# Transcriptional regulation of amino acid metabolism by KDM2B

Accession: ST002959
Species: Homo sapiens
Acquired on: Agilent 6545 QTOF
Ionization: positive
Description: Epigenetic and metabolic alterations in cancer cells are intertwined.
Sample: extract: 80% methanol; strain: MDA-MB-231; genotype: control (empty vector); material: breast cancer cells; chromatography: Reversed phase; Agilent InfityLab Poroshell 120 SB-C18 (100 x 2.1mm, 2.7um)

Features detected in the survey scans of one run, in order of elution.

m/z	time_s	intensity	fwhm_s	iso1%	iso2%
276.180	728	3.5e5	11	-	-
334.221	728	2.0e5	8	18	-
278.195	728	1.6e5	6	-	-
223.096	729	1.4e6	5	13	-
268.153	729	5.5e5	5	-	-
483.219	729	4.3e5	4	26	-
191.154	729	2.3e5	4	-	-
288.195	729	2.0e5	13	-	-
127.111	729	1.7e5	6	-	-
157.122	730	5.2e5	6	-	-
139.111	730	4.1e5	7	11	-
716.456	730	2.2e5	6	40	-
251.138	731	3.6e5	5	16	-
203.127	731	1.8e5	6	-	-
86.097	731	1.6e5	17	-	-
315.307	732	3.5e5	451	-	-
181.158	732	1.7e5	3	-	-
261.253	733	9.4e5	5	-	-
198.185	733	2.9e5	6	-	-
208.190	733	2.9e5	5	-	-
192.137	734	8.1e5	5	12	-
236.221	734	7.5e5	6	12	-
288.216	734	6.6e5	5	17	-
257.174	734	5.5e5	5	-	-
243.159	734	4.4e5	5	-	-
260.185	734	2.7e5	6	-	-
384.294	734	2.4e5	12	-	-
274.200	734	2.4e5	7	-	-
136.021	734	2.2e5	15	-	-
183.149	735	4.8e5	6	9	-
186.221	736	3.0e5	5	-	-
185.153	736	2.0e5	18	-	-
270.217	736	1.8e5	6	-	-
229.143	736	1.6e5	10	-	-
123.080	736	2.7e5	18	-	-
151.111	736	2.2e5	60	-	-
181.049	737	1.2e6	4	-	-
163.039	737	1.1e6	4	-	-
150.026	737	1.6e5	3	-	-
419.315	738	1.0e6	45	-	-
296.185	738	2.5e5	5	-	-
203.106	738	1.9e5	4	-	-
251.127	738	1.1e6	5	-	-
233.116	738	2.9e5	4	-	-
252.122	738	2.0e5	4	-	-
143.085	738	1.9e5	3	-	-
318.226	739	1.5e5	6	-	-
202.216	740	6.9e5	5	-	-
231.158	740	4.5e5	5	-	-
234.169	741	1.1e6	5	-	-
245.174	741	8.8e5	5	-	-
217.143	741	5.0e5	5	-	-
326.159	741	4.9e5	4	18	-
134.996	741	3.4e5	29	-	-
354.190	741	2.8e5	4	-	-
290.195	741	2.5e5	11	16	-
275.232	741	2.2e5	5	-	-
271.237	741	1.7e5	5	-	-
438.439	741	1.6e5	144	-	-
169.122	741	5.2e5	8	-	-
213.195	742	1.2e6	5	-	-
420.129	743	3.6e5	4	22	-
533.324	743	3.5e5	5	41	-
304.248	743	1.5e5	5	22	-
136.062	744	2.0e5	10	-	-
262.237	745	4.7e5	5	14	-
257.222	745	3.9e5	5	-	-
172.976	745	3.7e5	7	-	-
173.028	745	4.0e5	8	-	-
127.112	746	1.8e5	7	-	-
107.049	746	1.5e5	4	-	-
197.164	747	1.3e6	6	12	-
492.233	747	7.1e5	10	25	-
520.264	747	6.4e5	10	26	-
420.319	747	3.0e5	46	-	-
273.075	747	1.9e5	6	-	-
130.987	747	1.5e5	6	-	-
475.207	748	1.3e6	11	29	5
260.222	748	4.0e5	5	14	-
249.148	748	3.6e5	6	14	-
229.179	748	3.3e5	6	-	-
151.148	748	2.8e5	4	-	-
304.211	748	1.7e5	29	-	-
215.163	748	2.4e5	12	-	-
718.904	750	1.8e5	4	95	-
193.122	750	1.5e5	11	-	-
277.248	750	5.8e5	4	-	-
184.169	750	1.9e5	4	-	-
324.191	751	6.1e5	5	14	-
307.164	751	3.0e5	3	-	-
352.222	751	2.9e5	4	17	-
228.195	752	3.2e5	6	-	-
182.985	753	5.9e5	302	-	-
298.200	753	1.7e5	6	-	-
195.101	754	7.1e5	6	15	-
183.137	754	6.1e5	6	-	-
332.224	755	3.9e5	4	34	-
127.073	755	2.0e5	21	-	-
211.169	755	2.0e5	16	-	-
436.253	755	1.9e5	6	-	-
323.159	756	6.1e5	5	-	-
340.186	756	3.4e5	5	-	-
368.217	756	2.7e5	5	25	-
466.200	757	1.7e5	4	22	-
153.127	757	2.7e5	26	-	-
253.106	758	3.3e5	6	10	-
283.153	760	2.4e5	5	-	-
136.061	760	2.2e5	13	-	-
228.231	760	1.7e5	3	-	-
265.103	760	4.9e5	5	9	-
249.148	760	2.5e5	7	-	-
270.253	761	1.8e5	3	-	-
299.161	762	6.0e5	6	-	-
225.195	762	4.5e5	4	-	-
185.153	762	2.5e5	25	-	-
163.133	762	1.9e5	27	-	-
298.164	764	5.0e5	5	-	-
326.195	764	1.9e5	6	-	-
300.216	764	1.2e6	5	16	-
381.242	764	9.2e5	5	43	-
441.798	764	3.1e5	5	61	-
123.080	764	3.0e5	32	-	-
430.259	764	2.8e5	4	45	-
195.138	764	1.7e5	12	-	-
793.506	764	1.5e5	5	46	-
270.206	765	1.6e5	6	-	-
169.085	766	1.8e5	6	-	-
130.987	766	1.5e5	5	-	-
191.154	766	2.4e5	86	-	-
201.196	768	2.0e5	4	-	-
283.262	768	1.9e5	255	-	-
508.192	769	2.9e5	9	28	-
316.247	769	1.9e5	6	-	-
231.158	769	1.7e5	6	-	-
211.180	771	1.2e6	8	11	-
200.164	771	4.2e5	7	-	-
232.190	771	3.8e5	15	15	-
479.358	771	2.3e5	5	24	-
94.065	771	2.0e5	233	-	-
414.211	771	1.7e5	5	-	-
121.101	771	2.1e5	11	-	-
86.060	771	1.9e5	26	-	-
107.086	771	1.7e5	10	-	-
190.038	771	1.7e5	171	-	-
419.314	772	1.1e6	8	-	-
163.148	772	8.8e5	4	12	-
330.135	772	7.0e5	5	19	-
209.153	772	4.5e5	6	-	-
275.232	772	4.1e5	6	-	-
339.136	772	2.8e5	4	-	-
298.109	772	2.7e5	5	-	-
138.127	772	2.6e5	5	-	-
328.142	772	2.6e5	4	-	-
173.132	772	2.4e5	5	-	-
282.146	772	2.4e5	3	-	-
361.153	772	2.3e5	5	-	-
314.163	772	2.0e5	5	-	-
303.263	772	1.7e5	6	-	-
86.097	772	1.7e5	6	-	-
509.354	772	1.6e5	3	-	-
177.138	772	1.6e5	31	-	-
317.279	773	8.6e5	6	20	-
287.232	773	7.7e5	6	-	-
181.158	773	5.2e5	6	-	-
124.112	773	2.9e5	5	-	-
169.122	773	2.6e5	20	-	-
111.080	773	2.0e5	167	-	-
208.169	773	1.7e5	4	-	-
213.184	773	1.6e5	6	-	-
136.061	775	2.0e5	10	-	-
205.122	775	1.7e5	6	-	-
349.211	776	1.2e6	4	21	4
123.055	776	2.5e5	10	-	-
151.111	776	1.8e5	26	-	-
223.132	776	3.0e5	3	-	-
134.996	776	3.0e5	26	-	-
113.096	776	2.9e5	3	-	-
127.073	776	1.7e5	6	-	-
316.211	776	1.5e5	7	-	-
195.114	777	4.3e5	6	-	-
302.232	777	3.9e5	15	-	-
399.129	777	1.9e5	15	-	-
225.184	777	1.8e5	9	-	-
328.211	778	1.8e5	8	-	-
215.163	779	3.8e5	6	-	-
167.022	779	2.6e5	13	-	-
260.221	779	2.4e5	5	-	-
229.179	780	5.7e5	4	-	-
197.164	780	1.1e6	7	-	-
823.514	780	4.4e5	5	53	-
320.206	781	3.0e5	6	-	-
166.985	781	2.9e5	8	-	-
366.237	781	2.7e5	6	51	-
441.271	781	1.8e5	6	-	-
461.245	781	1.7e5	3	-	-
303.180	781	1.5e5	4	-	-
679.437	782	2.0e5	4	-	-
859.513	782	1.5e5	3	-	-
163.111	782	2.9e5	6	-	-
275.185	782	2.0e5	4	-	-
151.111	782	1.6e5	21	-	-
174.988	782	1.5e5	3	-	-
243.195	783	4.5e5	6	-	-
283.201	783	3.9e5	5	18	-
203.106	783	2.9e5	7	-	-
251.732	783	2.7e5	4	-	-
127.039	783	1.9e5	14	-	-
193.158	783	1.7e5	7	-	-
257.221	784	4.2e5	4	-	-
318.226	784	1.5e5	16	-	-
167.106	784	1.5e5	8	-	-
305.279	785	6.2e5	6	20	-
434.274	785	2.6e5	7	49	-
270.206	785	4.9e5	4	-	-
450.268	786	4.3e5	3	-	-
123.080	786	2.7e5	8	-	-
219.174	787	4.8e5	5	-	-
236.200	787	2.4e5	3	-	-
1153.868	788	1.9e5	3	104	-
173.028	789	4.2e5	145	-	-
310.164	789	2.9e5	5	-	-
616.478	789	2.3e5	5	37	-
131.010	789	1.7e5	84	-	-
93.055	789	1.7e5	71	-	-
407.300	789	1.2e6	6	-	-
435.331	789	8.8e5	5	-	-
414.214	789	2.8e5	4	-	-
361.232	789	2.5e5	5	-	-
447.333	789	2.5e5	6	-	-
460.212	789	1.7e5	4	-	-
177.007	789	1.7e5	89	-	-
1143.791	790	1.4e6	3	66	27
826.576	790	7.8e5	4	62	18
437.310	790	6.4e5	6	29	-
291.192	790	4.7e5	5	-	-
475.364	790	4.3e5	7	31	-
773.493	790	3.6e5	4	-	-
476.183	790	2.3e5	6	-	-
1171.819	790	2.0e5	4	-	-
223.619	790	1.9e5	4	-	-
503.201	790	1.8e5	6	-	-
824.599	790	1.7e5	5	63	-
181.038	791	6.9e5	194	-	-
86.097	791	1.6e5	8	-	-
353.222	791	2.3e5	6	30	-
230.211	791	2.2e5	4	-	-
150.015	791	1.5e5	105	-	-
271.189	792	4.0e5	6	-	-
257.174	792	3.5e5	5	-	-
274.200	792	2.1e5	6	-	-
136.061	793	2.0e5	11	-	-
298.310	793	1.6e5	5	-	-
229.179	793	1.5e5	9	-	-
302.232	794	4.1e5	8	24	-
713.450	794	2.5e5	4	92	-
475.969	794	1.5e5	4	110	-
177.127	794	2.8e5	6	-	-
304.211	794	2.2e5	8	-	-
253.179	794	1.9e5	7	-	-
135.080	795	2.8e5	14	-	-
239.164	795	1.7e5	11	-	-
332.205	795	1.6e5	15	-	-
219.158	796	1.2e6	6	11	-
236.185	796	8.0e5	5	-	-
264.216	796	4.2e5	5	-	-
212.183	796	2.5e5	7	-	-
173.153	796	1.5e5	6	-	-
706.440	796	3.7e5	5	85	-
195.138	796	3.7e5	6	-	-
227.164	796	2.0e5	4	-	-
230.175	796	2.0e5	24	-	-
127.072	796	1.9e5	20	-	-
267.267	796	1.5e5	26	-	-
335.090	797	7.3e5	4	24	-
213.148	797	2.4e5	13	-	-
185.153	797	1.9e5	26	-	-
318.190	797	1.7e5	25	-	-
338.195	797	1.6e5	4	-	-
259.190	798	1.3e6	5	15	-
231.158	798	6.7e5	5	-	-
245.174	798	5.7e5	3	-	-
217.143	798	2.5e5	5	-	-
167.143	798	2.4e5	8	-	-
309.180	798	2.3e5	4	-	-
442.336	798	1.7e5	10	-	-
276.216	798	1.6e5	6	-	-
388.244	798	2.9e5	4	21	-
234.170	798	1.8e5	9	-	-
321.273	800	1.9e5	4	-	-
289.248	801	1.0e6	10	15	-
350.101	801	1.0e6	4	24	-
327.007	801	9.9e5	8	11	91
165.127	801	5.8e5	6	-	-
245.193	801	5.0e5	5	-	-
372.064	801	3.7e5	8	16	96
166.984	801	2.8e5	12	-	-
331.001	801	2.7e5	8	-	-
320.206	801	2.7e5	13	-	-
212.164	801	2.6e5	3	-	-
287.221	801	1.7e5	12	-	-
303.179	801	1.6e5	5	-	-
269.210	801	1.6e5	13	-	-
442.206	801	2.5e5	5	-	-
227.211	801	1.7e5	21	-	-
262.201	802	2.2e5	8	-	-
206.190	803	2.4e5	6	-	-
313.178	803	1.6e5	4	-	-
331.189	803	1.6e5	4	-	-
399.129	803	1.5e5	41	-	-
427.267	803	1.3e6	5	43	-
853.526	803	5.0e5	5	42	12
235.168	803	2.5e5	41	-	-
246.169	804	2.4e5	6	-	-
229.143	804	2.0e5	5	-	-
355.174	804	1.9e5	5	-	-
841.481	805	4.4e5	4	45	37
163.111	805	2.3e5	5	17	-
169.085	805	1.9e5	20	-	-
223.063	806	1.1e6	28	-	-
314.304	806	8.2e5	4	-	-
267.195	806	1.9e5	4	-	-
233.174	806	1.7e5	4	-	-
167.143	807	1.7e5	6	-	-
153.127	808	5.6e5	6	-	-
188.164	808	2.6e5	5	-	-
242.211	809	5.5e5	6	-	-
240.195	809	2.7e5	5	-	-
258.170	810	2.6e5	4	-	-
86.060	810	1.7e5	25	-	-
235.132	810	3.8e5	4	-	-
169.122	810	1.9e5	8	-	-
277.179	810	1.8e5	7	-	-
214.089	812	4.4e5	101	-	-
310.200	812	2.3e5	6	-	-
286.201	812	1.8e5	8	-	-
300.325	812	1.6e5	5	-	-
151.148	812	1.6e5	11	-	-
398.877	812	1.6e5	37	-	-
267.267	812	1.5e5	8	-	-
463.294	813	4.1e5	7	51	-
268.153	813	3.0e5	6	-	-
269.174	813	1.6e5	5	-	-
217.121	813	1.4e6	8	15	-
264.195	813	2.3e5	6	-	-
262.180	813	2.1e5	6	20	-
219.137	814	7.5e5	5	14	-
296.184	814	2.6e5	5	-	-
183.137	815	1.1e6	5	12	-
251.127	815	9.6e5	4	15	-
487.207	815	6.3e5	6	26	5
137.132	815	3.2e5	23	-	-
532.265	815	2.6e5	6	34	-
215.163	815	2.2e5	10	-	-
167.106	815	1.6e5	20	-	-
504.233	815	6.3e5	6	24	-
131.010	816	1.7e5	36	-	-
426.276	817	4.5e5	5	57	-
293.174	817	2.8e5	6	-	-
235.169	817	2.4e5	22	-	-
288.195	817	2.1e5	42	-	-
255.242	818	1.5e6	12	16	-
181.158	818	1.7e5	3	-	-
234.205	818	1.7e5	4	-	-
333.166	818	1.5e5	5	-	-
267.195	819	5.0e5	6	-	-
285.205	819	4.9e5	6	-	-
330.262	819	4.4e5	6	-	-
255.122	819	3.1e5	4	-	-
328.211	819	2.4e5	8	-	-
294.227	819	2.2e5	5	-	-
209.117	819	1.9e5	4	-	-
354.227	819	1.8e5	6	-	-
300.325	820	1.2e6	5	21	-
302.232	820	4.9e5	6	16	-
237.112	820	3.1e5	7	-	-
272.185	820	1.6e5	6	-	-
223.169	820	1.6e5	36	-	-
242.230	820	1.5e5	3	-	-
792.495	822	6.4e5	5	98	-
528.667	822	5.7e5	5	94	-
193.122	822	3.6e5	5	-	-
821.533	822	2.6e5	4	53	-
246.152	822	2.0e5	4	-	-
224.164	822	1.6e5	5	-	-
207.138	822	7.1e5	5	12	-
785.490	822	5.3e5	6	86	-
523.995	822	2.4e5	4	74	-
127.072	823	1.8e5	59	-	-
349.106	824	2.9e5	6	-	-
136.021	824	1.9e5	8	-	-
240.195	824	5.1e5	5	-	-
303.263	824	4.1e5	4	-	-
239.200	824	3.2e5	8	-	-
166.985	826	3.4e5	26	-	-
342.190	826	2.5e5	6	-	-
135.080	827	2.9e5	30	-	-
245.174	827	2.8e5	3	-	-
231.158	827	2.3e5	6	-	-
191.142	828	9.5e5	5	16	-
770.483	828	2.6e5	5	88	-
